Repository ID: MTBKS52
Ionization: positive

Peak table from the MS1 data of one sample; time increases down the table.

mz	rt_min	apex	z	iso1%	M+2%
686.664	16.43	3.1e1	-	-	-
656.612	16.43	3.1e1	-	-	-
570.594	16.43	2.3e1	-	-	-
658.631	16.44	3.8e1	1	58	-
623.624	16.44	3.8e1	-	-	-
706.717	16.44	2.9e1	-	-	-
716.698	16.44	2.9e1	-	-	-
508.491	16.44	2.7e1	-	-	-
714.687	16.44	2.4e1	-	-	-
689.672	16.44	2.0e1	-	-	-
643.289	16.45	7.4e1	-	-	-
144.984	16.45	6.4e1	-	-	-
632.611	16.45	6.1e1	-	-	-
837.593	16.45	5.5e1	-	-	-
650.655	16.45	5.5e1	-	-	-
581.590	16.45	3.6e1	-	-	-
651.666	16.45	2.6e1	-	-	-
485.345	16.45	2.0e1	-	-	-
642.593	16.46	4.1e1	-	-	-
574.529	16.46	4.0e1	-	-	-
536.518	16.46	3.7e1	-	-	-
575.522	16.46	3.3e1	-	-	-
718.721	16.46	3.1e1	-	-	-
583.605	16.46	2.4e1	-	-	-
592.575	16.46	6.5e1	-	-	-
540.550	16.46	4.7e1	1	42	-
628.569	16.46	3.8e1	-	-	-
146.982	16.46	3.2e1	-	-	-
629.572	16.46	2.8e1	-	-	-
539.535	16.46	2.7e1	-	-	-
621.439	16.46	2.4e1	-	-	-
443.326	16.46	2.1e1	-	-	-
545.474	16.46	1.9e1	-	-	-
634.623	16.47	6.8e1	-	-	-
793.569	16.47	4.9e1	-	-	-
551.533	16.47	3.2e1	-	-	-
496.487	16.47	2.6e1	-	-	-
304.976	16.47	2.3e1	-	-	-
730.713	16.47	2.0e1	-	-	-
602.556	16.48	4.4e1	-	-	-
631.596	16.48	3.3e1	-	-	-
589.541	16.48	3.2e1	-	-	-
140.995	16.48	2.3e1	-	-	-
556.581	16.48	2.1e1	-	-	-
217.106	16.48	2.0e1	-	-	-
704.690	16.49	3.0e1	-	-	-
523.505	16.49	2.6e1	-	-	-
542.568	16.49	2.4e1	-	-	-
471.321	16.49	2.2e1	-	-	-
552.547	16.50	6.2e1	-	-	-
690.680	16.50	3.4e1	-	-	-
600.539	16.50	3.0e1	-	-	-
603.567	16.50	2.8e1	-	-	-
744.580	16.50	2.4e1	-	-	-
561.528	16.50	1.9e1	-	-	-
144.982	16.51	5.6e1	-	-	-
678.687	16.51	4.8e1	-	-	-
577.541	16.51	4.7e1	-	-	-
567.563	16.51	3.3e1	-	-	-
688.678	16.51	3.2e1	-	-	-
639.668	16.51	2.1e1	-	-	-
521.479	16.51	2.0e1	-	-	-
531.381	16.51	1.9e1	-	-	-
742.724	16.51	1.9e1	-	-	-
749.548	16.51	5.5e1	-	-	-
633.606	16.51	4.9e1	-	-	-
362.924	16.51	2.0e1	-	-	-
581.577	16.52	4.3e1	-	-	-
526.536	16.52	3.8e1	-	-	-
560.512	16.52	3.8e1	-	-	-
672.633	16.52	3.3e1	-	-	-
583.604	16.52	2.8e1	-	-	-
626.664	16.52	2.3e1	-	-	-
273.171	16.53	4.1e1	-	-	-
215.125	16.53	2.8e1	-	-	-
551.526	16.53	2.6e1	-	-	-
427.300	16.53	2.4e1	-	-	-
643.599	16.53	2.0e1	-	-	-
576.544	16.54	5.7e1	-	-	-
624.628	16.54	4.3e1	-	-	-
651.654	16.54	3.0e1	-	-	-
508.483	16.54	2.8e1	-	-	-
625.650	16.54	2.1e1	-	-	-
554.562	16.55	5.3e1	-	-	-
570.587	16.55	2.2e1	-	-	-
701.579	16.55	2.1e1	-	-	-
586.519	16.56	2.8e1	-	-	-
815.530	16.56	2.8e1	-	-	-
682.663	16.56	2.5e1	-	-	-
691.684	16.56	2.3e1	-	-	-
610.629	16.57	4.6e1	-	-	-
616.575	16.57	4.5e1	-	-	-
579.567	16.57	3.8e1	-	-	-
615.560	16.57	2.6e1	-	-	-
665.671	16.57	2.5e1	-	-	-
671.639	16.57	2.0e1	-	-	-
929.609	16.57	1.9e1	-	-	-
217.110	16.57	1.9e1	-	-	-
304.970	16.57	1.9e1	-	-	-
622.624	16.57	6.6e1	1	53	-
650.656	16.57	5.6e1	-	-	-
588.539	16.57	4.8e1	-	-	-
645.600	16.57	3.2e1	-	-	-
146.986	16.57	3.2e1	-	-	-
672.647	16.57	2.8e1	1	64	-
690.689	16.57	2.5e1	-	-	-
662.657	16.58	5.2e1	-	-	-
693.671	16.58	2.4e1	-	-	-
598.623	16.58	2.0e1	-	-	-
634.623	16.59	7.0e1	1	47	-
265.964	16.59	5.2e1	-	-	-
619.597	16.59	4.5e1	-	-	-
674.653	16.59	4.3e1	-	-	-
572.502	16.59	2.6e1	-	-	-
559.500	16.59	2.0e1	-	-	-
528.543	16.59	1.9e1	-	-	-
617.456	16.60	5.1e1	-	-	-
644.610	16.60	4.4e1	-	-	-
688.653	16.60	3.3e1	-	-	-
633.616	16.60	3.2e1	-	-	-
666.701	16.60	3.1e1	-	-	-
545.485	16.60	1.9e1	-	-	-
413.277	16.61	5.7e1	-	-	-
605.577	16.61	3.8e1	-	-	-
614.573	16.61	3.2e1	-	-	-
471.331	16.61	3.1e1	-	-	-
600.553	16.61	3.1e1	-	-	-
560.521	16.61	2.9e1	-	-	-
583.425	16.61	2.8e1	-	-	-
510.509	16.61	2.6e1	-	-	-
469.931	16.61	2.2e1	-	-	-
537.509	16.61	2.1e1	-	-	-
622.617	16.62	6.7e1	-	-	-
638.647	16.62	4.4e1	-	-	-
158.966	16.62	4.3e1	-	-	-
536.513	16.62	4.2e1	-	-	-
565.552	16.62	3.3e1	-	-	-
688.682	16.62	3.0e1	-	-	-
647.614	16.62	2.8e1	-	-	-
525.525	16.62	2.3e1	-	-	-
617.578	16.62	4.2e1	-	-	-
129.989	16.62	3.6e1	-	-	-
146.980	16.62	3.1e1	-	-	-
643.582	16.62	2.8e1	-	-	-
570.589	16.62	2.6e1	-	-	-
659.631	16.62	2.4e1	-	-	-
618.593	16.63	6.3e1	-	-	-
215.128	16.63	3.8e1	-	-	-
692.691	16.63	3.7e1	-	-	-
645.610	16.63	3.1e1	-	-	-
587.523	16.63	2.4e1	-	-	-
592.573	16.64	7.3e1	-	-	-
620.606	16.64	7.2e1	-	-	-
562.538	16.64	3.6e1	-	-	-
229.146	16.64	3.2e1	-	-	-
430.910	16.64	3.1e1	-	-	-
637.628	16.65	3.4e1	-	-	-
338.341	16.65	3.1e1	-	-	-
507.353	16.65	2.0e1	-	-	-
665.530	16.65	1.9e1	-	-	-
568.574	16.66	6.6e1	-	-	-
658.623	16.66	4.1e1	-	-	-
638.222	16.66	2.8e1	-	-	-
730.704	16.66	2.4e1	-	-	-
613.190	16.66	2.3e1	-	-	-
197.976	16.66	1.9e1	-	-	-
646.627	16.67	5.7e1	-	-	-
615.148	16.67	3.8e1	-	-	-
485.375	16.67	3.7e1	-	-	-
399.311	16.67	3.1e1	-	-	-
553.553	16.67	2.8e1	-	-	-
569.586	16.67	2.4e1	-	-	-
636.634	16.68	5.7e1	-	-	-
554.561	16.68	5.1e1	-	-	-
660.638	16.68	4.5e1	-	-	-
690.675	16.68	3.9e1	-	-	-
624.195	16.68	3.8e1	-	-	-
652.672	16.68	3.5e1	-	-	-
579.568	16.68	3.4e1	-	-	-
611.632	16.68	2.8e1	-	-	-
625.212	16.68	2.5e1	-	-	-
496.486	16.68	2.5e1	-	-	-
520.482	16.68	2.2e1	-	-	-
701.664	16.68	2.0e1	-	-	-
482.457	16.68	1.9e1	-	-	-
565.540	16.68	3.6e1	-	-	-
621.446	16.68	3.3e1	-	-	-
167.037	16.68	2.9e1	-	-	-
534.498	16.68	2.8e1	-	-	-
512.517	16.68	2.7e1	-	-	-
146.984	16.68	2.6e1	-	-	-
531.386	16.68	2.1e1	-	-	-
429.242	16.69	3.1e1	-	-	-
663.653	16.69	2.9e1	-	-	-
279.159	16.70	6.0e1	-	-	-
436.346	16.70	5.9e1	-	-	-
536.505	16.70	3.4e1	-	-	-
615.137	16.70	2.8e1	-	-	-
670.602	16.70	2.8e1	-	-	-
608.607	16.71	6.7e1	-	-	-
